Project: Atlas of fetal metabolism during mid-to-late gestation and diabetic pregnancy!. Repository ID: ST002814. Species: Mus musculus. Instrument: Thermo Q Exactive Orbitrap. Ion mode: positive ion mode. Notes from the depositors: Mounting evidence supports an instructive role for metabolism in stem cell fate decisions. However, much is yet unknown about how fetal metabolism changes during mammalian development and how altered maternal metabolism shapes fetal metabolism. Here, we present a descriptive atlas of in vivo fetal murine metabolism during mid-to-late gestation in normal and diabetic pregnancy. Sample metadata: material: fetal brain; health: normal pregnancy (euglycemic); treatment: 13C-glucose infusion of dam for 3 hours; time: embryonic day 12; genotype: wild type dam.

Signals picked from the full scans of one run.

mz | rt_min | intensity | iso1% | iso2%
333.058 | 9.35 | 5.4e4 | - | -
246.984 | 9.35 | 4.8e4 | - | -
252.992 | 9.35 | 2.5e4 | - | -
316.031 | 9.35 | 2.3e4 | - | -
139.050 | 9.35 | 1.5e4 | - | -
319.160 | 9.35 | 1.4e4 | - | -
209.992 | 9.35 | 1.2e4 | - | -
158.922 | 9.35 | 1.2e4 | - | -
189.123 | 9.35 | 1.0e4 | - | -
300.890 | 9.35 | 1.0e4 | - | -
226.055 | 9.40 | 1.8e5 | 8 | -
587.097 | 9.40 | 1.5e5 | 60 | -
586.093 | 9.40 | 1.5e5 | - | -
589.103 | 9.40 | 8.7e4 | - | -
589.042 | 9.40 | 5.4e4 | 54 | -
428.078 | 9.40 | 4.0e4 | - | -
186.016 | 9.40 | 3.8e4 | - | -
595.062 | 9.40 | 3.6e4 | 29 | -
593.116 | 9.40 | 2.2e4 | - | -
198.027 | 9.40 | 1.9e4 | - | -
408.017 | 9.40 | 1.7e4 | - | -
410.025 | 9.40 | 1.5e4 | - | -
205.118 | 9.40 | 1.4e4 | - | -
297.037 | 9.40 | 8.3e3 | - | -
422.034 | 9.45 | 1.4e5 | 19 | -
383.216 | 9.45 | 4.8e4 | - | -
366.095 | 9.45 | 1.6e4 | - | -
262.143 | 9.45 | 1.1e4 | - | -
245.149 | 9.45 | 8.5e3 | - | -
212.177 | 9.51 | 1.5e5 | 9 | -
205.154 | 9.51 | 5.3e4 | - | -
725.923 | 9.51 | 2.9e4 | 36 | -
90.092 | 9.51 | 2.9e4 | - | -
196.080 | 9.51 | 2.5e4 | - | -
318.176 | 9.51 | 2.4e4 | - | -
214.970 | 9.51 | 2.2e4 | - | -
315.048 | 9.51 | 1.3e4 | - | -
370.232 | 9.51 | 1.1e4 | - | -
426.048 | 9.51 | 1.0e4 | - | -
151.086 | 9.51 | 9.6e3 | - | -
97.028 | 9.51 | 7.7e3 | - | -
256.164 | 9.56 | 1.2e5 | - | -
364.064 | 9.56 | 6.9e4 | 21 | -
605.977 | 9.56 | 3.7e4 | - | -
649.020 | 9.56 | 2.4e4 | - | -
193.133 | 9.56 | 2.3e4 | - | -
260.052 | 9.56 | 2.2e4 | - | -
538.082 | 9.56 | 2.1e4 | - | -
244.117 | 9.56 | 1.9e4 | - | -
508.305 | 9.56 | 1.8e4 | - | -
737.991 | 9.56 | 1.4e4 | - | -
545.955 | 9.56 | 1.3e4 | - | -
321.057 | 9.56 | 1.3e4 | - | -
226.107 | 9.56 | 1.2e4 | - | -
173.117 | 9.56 | 9.7e3 | - | -
73.065 | 9.56 | 8.4e3 | - | -
511.011 | 9.61 | 2.0e5 | 50 | -
513.018 | 9.61 | 1.9e5 | 26 | 8
139.017 | 9.61 | 1.9e5 | - | -
212.086 | 9.61 | 1.7e5 | - | -
546.997 | 9.61 | 9.5e4 | 31 | 14
627.946 | 9.61 | 8.5e4 | 31 | 24
180.060 | 9.61 | 8.2e4 | 23 | -
213.094 | 9.61 | 8.0e4 | - | -
135.048 | 9.61 | 7.0e4 | - | -
136.051 | 9.61 | 6.2e4 | - | -
574.007 | 9.61 | 5.9e4 | 52 | -
180.044 | 9.61 | 5.6e4 | - | -
212.108 | 9.61 | 5.4e4 | - | -
586.974 | 9.61 | 5.2e4 | - | -
212.065 | 9.61 | 5.1e4 | - | -
621.192 | 9.61 | 5.1e4 | - | -
348.069 | 9.61 | 5.0e4 | - | -
276.195 | 9.61 | 4.7e4 | 23 | -
576.014 | 9.61 | 4.6e4 | 43 | -
313.174 | 9.61 | 4.4e4 | - | -
621.442 | 9.61 | 4.4e4 | - | -
212.078 | 9.61 | 4.1e4 | - | -
280.113 | 9.61 | 3.8e4 | - | -
159.040 | 9.61 | 3.1e4 | - | -
532.979 | 9.61 | 2.9e4 | - | -
567.967 | 9.61 | 2.7e4 | - | -
281.116 | 9.61 | 1.9e4 | - | -
534.985 | 9.61 | 1.9e4 | - | -
528.037 | 9.61 | 1.7e4 | - | -
137.055 | 9.61 | 1.7e4 | - | -
424.041 | 9.61 | 1.7e4 | - | -
201.039 | 9.61 | 1.4e4 | - | -
647.933 | 9.61 | 1.4e4 | - | -
198.112 | 9.61 | 1.4e4 | - | -
421.199 | 9.61 | 1.3e4 | - | -
201.112 | 9.61 | 1.2e4 | - | -
425.044 | 9.61 | 1.1e4 | - | -
330.201 | 9.61 | 1.1e4 | - | -
429.038 | 9.61 | 9.8e3 | - | -
220.181 | 9.61 | 9.6e3 | - | -
212.061 | 9.67 | 1.8e5 | - | -
278.062 | 9.67 | 1.7e5 | 31 | 26
212.125 | 9.67 | 1.2e5 | - | -
261.036 | 9.67 | 1.1e5 | 27 | 22
284.082 | 9.67 | 7.9e4 | - | -
136.061 | 9.67 | 7.6e4 | - | -
228.195 | 9.67 | 6.4e4 | - | -
551.950 | 9.67 | 5.1e4 | 32 | -
709.932 | 9.67 | 5.0e4 | - | -
709.789 | 9.67 | 4.6e4 | - | -
319.112 | 9.67 | 4.5e4 | - | -
225.015 | 9.67 | 4.5e4 | - | -
199.032 | 9.67 | 3.7e4 | - | -
380.190 | 9.67 | 2.8e4 | - | -
200.035 | 9.67 | 2.4e4 | - | -
828.086 | 9.67 | 2.3e4 | - | -
141.113 | 9.67 | 2.2e4 | - | -
258.662 | 9.67 | 2.0e4 | - | -
750.066 | 9.67 | 2.0e4 | - | -
228.025 | 9.67 | 1.9e4 | - | -
589.007 | 9.67 | 1.8e4 | - | -
145.097 | 9.67 | 1.6e4 | - | -
283.077 | 9.67 | 1.5e4 | - | -
484.275 | 9.67 | 1.4e4 | - | -
394.188 | 9.67 | 1.3e4 | - | -
157.028 | 9.67 | 1.3e4 | - | -
171.088 | 9.67 | 1.3e4 | - | -
256.174 | 9.67 | 1.0e4 | - | -
274.273 | 9.67 | 8.5e3 | - | -
242.641 | 9.72 | 1.1e5 | 29 | -
281.072 | 9.72 | 5.6e4 | - | -
212.136 | 9.72 | 5.4e4 | - | -
267.056 | 9.72 | 4.8e4 | - | -
621.567 | 9.72 | 4.6e4 | - | -
710.075 | 9.72 | 4.1e4 | - | -
283.018 | 9.72 | 4.0e4 | 32 | -
289.038 | 9.72 | 2.6e4 | - | -
372.543 | 9.72 | 2.3e4 | - | -
282.076 | 9.72 | 2.2e4 | - | -
719.088 | 9.72 | 2.0e4 | - | -
249.046 | 9.72 | 1.8e4 | - | -
643.924 | 9.72 | 1.5e4 | - | -
290.071 | 9.72 | 1.4e4 | - | -
286.028 | 9.72 | 1.3e4 | - | -
567.929 | 9.72 | 1.3e4 | - | -
284.196 | 9.72 | 1.3e4 | - | -
174.127 | 9.72 | 1.1e4 | - | -
182.023 | 9.72 | 9.9e3 | - | -
277.102 | 9.77 | 1.2e5 | 14 | -
529.985 | 9.77 | 9.7e4 | - | -
744.080 | 9.77 | 6.6e4 | 32 | -
212.075 | 9.77 | 5.2e4 | - | -
290.145 | 9.77 | 4.5e4 | - | -
621.316 | 9.77 | 4.4e4 | - | -
212.117 | 9.77 | 4.2e4 | - | -
462.192 | 9.77 | 1.6e4 | - | -
351.067 | 9.77 | 1.3e4 | - | -
247.093 | 9.77 | 1.2e4 | - | -
340.027 | 9.77 | 1.1e4 | - | -
276.154 | 9.83 | 1.6e5 | 14 | -
221.148 | 9.83 | 3.3e4 | - | -
649.928 | 9.83 | 2.2e4 | - | -
386.230 | 9.83 | 1.7e4 | - | -
621.066 | 9.83 | 1.7e4 | - | -
160.108 | 9.83 | 8.8e3 | - | -
206.139 | 9.83 | 7.7e3 | - | -
131.118 | 9.88 | 1.6e5 | 16 | -
133.124 | 9.88 | 6.2e4 | - | -
350.154 | 9.88 | 4.5e4 | - | -
516.184 | 9.88 | 4.2e4 | - | -
265.055 | 9.88 | 4.2e4 | - | -
488.162 | 9.88 | 4.0e4 | - | -
287.086 | 9.88 | 2.7e4 | - | -
218.983 | 9.88 | 2.4e4 | - | -
655.167 | 9.88 | 1.8e4 | - | -
305.078 | 9.88 | 1.5e4 | - | -
827.920 | 9.88 | 1.4e4 | - | -
187.096 | 9.88 | 9.8e3 | - | -
631.168 | 9.94 | 1.6e5 | 28 | -
475.202 | 9.94 | 8.5e4 | 24 | -
142.948 | 9.94 | 7.2e4 | - | -
290.097 | 9.94 | 7.1e4 | - | -
336.139 | 9.94 | 6.8e4 | - | -
308.107 | 9.94 | 2.8e4 | - | -
164.929 | 9.94 | 2.4e4 | - | -
349.061 | 9.94 | 1.5e4 | - | -
217.949 | 9.94 | 1.4e4 | - | -
332.052 | 9.94 | 1.4e4 | - | -
322.123 | 9.94 | 1.3e4 | - | -
156.026 | 9.94 | 1.2e4 | - | -
175.119 | 9.94 | 8.9e3 | - | -
343.052 | 9.99 | 1.6e5 | 13 | 6
538.166 | 9.99 | 1.4e5 | 23 | -
192.050 | 9.99 | 6.6e4 | - | -
340.079 | 9.99 | 5.3e4 | - | -
395.085 | 9.99 | 4.8e4 | - | -
404.024 | 9.99 | 4.6e4 | - | -
366.149 | 9.99 | 3.1e4 | - | -
342.201 | 9.99 | 3.1e4 | - | -
212.138 | 9.99 | 2.8e4 | - | -
187.000 | 9.99 | 2.5e4 | - | -
554.140 | 9.99 | 1.4e4 | - | -
270.180 | 9.99 | 1.2e4 | - | -
214.010 | 10.05 | 4.7e4 | - | -
231.037 | 10.05 | 4.3e4 | - | -
262.138 | 10.05 | 3.6e4 | - | -
116.034 | 10.05 | 1.9e4 | - | -
202.107 | 10.05 | 1.0e4 | - | -
212.058 | 10.10 | 1.6e5 | - | -
250.050 | 10.10 | 1.3e5 | 8 | 8
212.011 | 10.10 | 1.2e5 | - | -
399.143 | 10.10 | 8.9e4 | - | -
147.112 | 10.10 | 7.5e4 | - | -
382.199 | 10.10 | 6.5e4 | - | -
238.037 | 10.10 | 6.5e4 | - | -
252.143 | 10.10 | 6.1e4 | - | -
321.128 | 10.10 | 5.6e4 | - | -
74.097 | 10.10 | 4.9e4 | - | -
176.091 | 10.10 | 2.6e4 | - | -
621.693 | 10.10 | 2.3e4 | - | -
710.505 | 10.10 | 2.2e4 | - | -
828.253 | 10.10 | 2.1e4 | - | -
439.209 | 10.10 | 1.9e4 | - | -
262.102 | 10.10 | 1.8e4 | - | -
754.174 | 10.10 | 1.7e4 | - | -
242.157 | 10.10 | 1.1e4 | - | -
240.170 | 10.10 | 1.1e4 | - | -
306.180 | 10.10 | 1.0e4 | - | -
185.117 | 10.10 | 9.2e3 | - | -
354.283 | 10.10 | 8.9e3 | - | -
112.051 | 10.10 | 8.8e3 | - | -
669.076 | 10.16 | 1.2e5 | 47 | 52
213.094 | 10.16 | 8.4e4 | - | -
919.232 | 10.16 | 7.4e4 | 58 | -
651.110 | 10.16 | 6.8e4 | 29 | -
308.587 | 10.16 | 6.4e4 | - | -
212.071 | 10.16 | 5.7e4 | - | -
212.114 | 10.16 | 5.4e4 | - | -
339.139 | 10.16 | 5.3e4 | - | -
824.244 | 10.16 | 4.9e4 | 41 | -
930.222 | 10.16 | 4.8e4 | 83 | -
349.134 | 10.16 | 3.4e4 | - | -
484.114 | 10.16 | 3.2e4 | - | -
710.362 | 10.16 | 3.2e4 | - | -
968.218 | 10.16 | 2.8e4 | 97 | -
146.165 | 10.16 | 2.6e4 | - | -
153.287 | 10.16 | 2.5e4 | - | -
246.133 | 10.16 | 2.5e4 | - | -
632.130 | 10.16 | 2.1e4 | - | -
184.099 | 10.16 | 2.0e4 | - | -
257.168 | 10.16 | 1.8e4 | - | -
691.133 | 10.16 | 1.6e4 | - | -
184.007 | 10.16 | 1.6e4 | - | -
218.149 | 10.16 | 1.4e4 | - | -
941.210 | 10.16 | 1.3e4 | - | -
326.056 | 10.16 | 1.3e4 | - | -
154.086 | 10.16 | 1.1e4 | - | -
188.091 | 10.16 | 1.1e4 | - | -
222.196 | 10.16 | 1.1e4 | - | -
643.120 | 10.16 | 1.0e4 | - | -
167.106 | 10.16 | 9.2e3 | - | -
161.091 | 10.16 | 9.1e3 | - | -
277.094 | 10.16 | 9.0e3 | - | -
99.055 | 10.16 | 8.9e3 | - | -
118.050 | 10.16 | 8.7e3 | - | -
113.071 | 10.16 | 8.0e3 | - | -
310.085 | 10.16 | 7.7e3 | - | -
277.102 | 10.21 | 8.4e4 | - | -
613.197 | 10.21 | 7.2e4 | - | -
355.017 | 10.21 | 7.0e4 | - | -
537.097 | 10.21 | 6.5e4 | 46 | -
367.144 | 10.21 | 5.5e4 | 15 | -
746.095 | 10.21 | 5.4e4 | 31 | -
710.219 | 10.21 | 5.1e4 | - | -
590.087 | 10.21 | 5.1e4 | - | -
322.076 | 10.21 | 3.5e4 | - | -
372.044 | 10.21 | 3.3e4 | - | -
212.049 | 10.21 | 1.9e4 | - | -
244.190 | 10.21 | 1.5e4 | - | -
279.108 | 10.21 | 1.2e4 | - | -
410.182 | 10.21 | 1.1e4 | - | -
171.172 | 10.21 | 1.0e4 | - | -
153.127 | 10.21 | 1.0e4 | - | -
81.045 | 10.21 | 1.0e4 | - | -
618.197 | 10.21 | 9.6e3 | - | -
415.209 | 10.21 | 9.4e3 | - | -
170.128 | 10.21 | 9.4e3 | - | -
202.143 | 10.21 | 8.5e3 | - | -
160.133 | 10.21 | 8.4e3 | - | -
212.063 | 10.26 | 1.4e5 | 8 | -
212.105 | 10.26 | 1.3e5 | - | -
657.122 | 10.26 | 5.3e4 | 24 | -
203.182 | 10.26 | 3.5e4 | - | -
203.120 | 10.26 | 2.5e4 | - | -
301.151 | 10.26 | 2.4e4 | - | -
188.115 | 10.26 | 2.3e4 | - | -
556.136 | 10.26 | 2.2e4 | - | -
195.025 | 10.26 | 2.1e4 | - | -
362.068 | 10.26 | 1.9e4 | - | -
828.421 | 10.26 | 1.5e4 | - | -
217.081 | 10.26 | 1.2e4 | - | -
218.138 | 10.26 | 1.1e4 | - | -
383.203 | 10.26 | 1.0e4 | - | -
225.122 | 10.26 | 9.8e3 | - | -
263.086 | 10.32 | 2.0e5 | 12 | 8
104.080 | 10.32 | 1.1e5 | - | -
612.125 | 10.32 | 1.1e5 | - | -
273.147 | 10.32 | 9.2e4 | - | -
733.105 | 10.32 | 8.4e4 | 33 | 14
212.134 | 10.32 | 4.8e4 | - | -
204.147 | 10.32 | 4.3e4 | - | -
104.099 | 10.32 | 3.6e4 | - | -
245.076 | 10.32 | 3.1e4 | - | -
212.118 | 10.32 | 3.1e4 | - | -
755.088 | 10.32 | 2.3e4 | - | -
206.151 | 10.32 | 2.0e4 | - | -
300.191 | 10.32 | 1.9e4 | - | -
134.966 | 10.32 | 1.7e4 | - | -
467.995 | 10.32 | 1.2e4 | - | -
317.153 | 10.32 | 1.1e4 | - | -
711.124 | 10.37 | 1.7e5 | 32 | 20
104.079 | 10.37 | 1.6e5 | - | -
104.118 | 10.37 | 1.5e5 | - | -
104.111 | 10.37 | 1.1e5 | - | -
212.013 | 10.37 | 1.1e5 | - | -
104.094 | 10.37 | 7.9e4 | - | -
104.134 | 10.37 | 5.9e4 | - | -
249.071 | 10.37 | 5.0e4 | - | -
105.104 | 10.37 | 4.7e4 | - | -
203.074 | 10.37 | 2.3e4 | - | -
203.140 | 10.37 | 1.8e4 | - | -
191.066 | 10.37 | 1.6e4 | - | -
142.938 | 10.43 | 9.1e4 | - | -
248.075 | 10.43 | 8.6e4 | - | -
137.983 | 10.43 | 3.8e4 | - | -
397.101 | 10.43 | 2.3e4 | - | -
176.961 | 10.43 | 2.2e4 | - | -
164.920 | 10.43 | 1.9e4 | - | -
158.912 | 10.43 | 1.7e4 | - | -
198.943 | 10.43 | 1.6e4 | - | -
183.965 | 10.43 | 1.4e4 | - | -
260.000 | 10.43 | 1.2e4 | - | -
193.988 | 10.43 | 8.8e3 | - | -
218.974 | 10.43 | 8.8e3 | - | -
104.096 | 10.49 | 1.5e5 | - | -
104.136 | 10.49 | 1.1e5 | - | -
104.103 | 10.49 | 7.7e4 | - | -
104.114 | 10.49 | 2.3e4 | - | -
529.984 | 10.49 | 1.3e4 | - | -
340.026 | 10.49 | 9.9e3 | - | -
104.119 | 10.54 | 1.0e5 | - | -
117.102 | 10.54 | 4.8e4 | - | -
104.092 | 10.54 | 3.1e4 | - | -
621.939 | 10.54 | 2.0e4 | - | -
397.163 | 10.54 | 1.1e4 | - | -
484.974 | 10.60 | 2.0e5 | 21 | 15
547.969 | 10.60 | 1.5e5 | 33 | 18
506.956 | 10.60 | 1.1e5 | 23 | 16
505.010 | 10.60 | 7.6e4 | - | -
507.017 | 10.60 | 7.1e4 | 35 | 14
528.940 | 10.60 | 3.0e4 | - | -
524.953 | 10.60 | 2.9e4 | - | -
487.983 | 10.60 | 2.4e4 | 49 | -
552.987 | 10.60 | 1.8e4 | - | -
604.918 | 10.60 | 1.7e4 | - | -
489.990 | 10.60 | 1.6e4 | - | -
250.037 | 10.60 | 1.5e4 | - | -
626.901 | 10.60 | 1.3e4 | - | -
528.985 | 10.60 | 9.6e3 | - | -
990.910 | 10.60 | 9.5e3 | - | -
585.928 | 10.60 | 9.4e3 | - | -
201.123 | 10.60 | 6.7e3 | - | -
226.179 | 10.60 | 6.3e3 | - | -
523.969 | 10.66 | 9.4e4 | 30 | 16
444.030 | 10.66 | 8.2e4 | 19 | 12
212.173 | 10.66 | 5.5e4 | - | -
213.070 | 10.66 | 5.1e4 | - | -
506.942 | 10.66 | 4.8e4 | 42 | 20
265.111 | 10.66 | 4.8e4 | 16 | -
506.014 | 10.66 | 4.7e4 | - | -
564.996 | 10.66 | 4.0e4 | 37 | 27
193.034 | 10.66 | 3.3e4 | - | -
563.947 | 10.66 | 2.8e4 | - | -
214.074 | 10.66 | 2.4e4 | - | -
569.951 | 10.66 | 2.1e4 | - | -
541.980 | 10.66 | 1.9e4 | - | -
310.007 | 10.66 | 1.8e4 | - | -
550.980 | 10.66 | 1.8e4 | - | -
147.028 | 10.66 | 1.6e4 | - | -
551.983 | 10.66 | 1.2e4 | - | -
195.040 | 10.66 | 1.2e4 | - | -
509.967 | 10.66 | 1.2e4 | - | -
466.011 | 10.66 | 1.1e4 | - | -
526.979 | 10.66 | 1.1e4 | - | -
297.100 | 10.66 | 1.0e4 | - | -
262.143 | 10.66 | 9.8e3 | - | -
511.974 | 10.66 | 9.8e3 | - | -
528.922 | 10.66 | 9.4e3 | - | -
330.201 | 10.66 | 8.8e3 | - | -
422.034 | 10.66 | 7.9e3 | - | -
284.294 | 10.66 | 7.1e3 | - | -
392.286 | 10.66 | 7.0e3 | - | -
388.195 | 10.66 | 6.0e3 | - | -
212.068 | 10.72 | 1.4e5 | - | -
